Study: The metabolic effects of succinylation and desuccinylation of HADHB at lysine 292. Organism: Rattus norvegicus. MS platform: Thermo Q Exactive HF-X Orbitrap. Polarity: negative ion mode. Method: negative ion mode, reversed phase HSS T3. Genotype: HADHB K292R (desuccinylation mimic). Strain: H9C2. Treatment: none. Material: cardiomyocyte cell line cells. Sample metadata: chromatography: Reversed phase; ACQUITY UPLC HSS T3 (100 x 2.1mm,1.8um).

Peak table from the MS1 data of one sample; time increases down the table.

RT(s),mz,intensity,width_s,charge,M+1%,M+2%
9,178.9197,3.6e5,13,-,-,-
10,96.9758,4.2e5,27,-,-,-
11,91.0290,3.7e5,7,-,-,-
18,565.0431,4.6e5,14,-,-,-
18,192.0659,4.0e5,17,-,-,-
24,85.0033,1.0e6,14,-,-,-
32,85.0033,1.1e6,11,-,-,-
34,162.8381,2.0e6,4,-,-,-
34,187.8600,4.6e5,10,-,-,-
35,176.9803,3.2e6,4,-,-,-
35,343.0360,1.5e6,3,-,-,-
35,178.9778,9.1e5,3,-,-,-
35,178.9600,7.1e5,3,-,-,-
35,231.0356,7.1e5,3,-,-,-
35,146.9649,6.1e5,8,-,-,-
35,159.0143,3.6e5,3,-,-,-
36,178.9720,4.7e6,4,-,-,-
36,314.9792,1.7e6,3,-,-,-
37,283.0287,5.4e6,5,-,-,-
37,171.0269,3.9e6,4,-,-,-
37,478.9853,3.7e6,4,-,-,-
37,444.9834,3.1e6,6,-,-,-
37,526.9877,2.3e6,4,-,-,-
37,611.0387,2.2e6,4,-,-,-
37,772.9969,2.1e6,3,-,-,-
37,157.0111,1.6e6,4,-,-,-
37,396.9817,1.6e6,3,-,-,-
37,143.9900,1.5e6,3,-,-,-
37,169.0114,7.7e5,4,-,-,-
37,183.0266,7.2e5,3,-,-,-
38,529.0382,3.2e6,4,-,-,-
38,608.9927,2.1e6,4,-,-,-
38,693.0484,1.4e6,4,-,-,-
38,291.0072,3.0e6,4,-,-,-
38,238.9938,2.2e6,3,-,-,-
38,145.0973,1.9e6,5,-,-,-
38,158.9379,1.5e6,7,-,-,-
38,155.0317,1.4e6,4,-,-,-
38,96.7591,1.4e6,4,-,-,-
39,373.0090,2.9e6,4,-,-,-
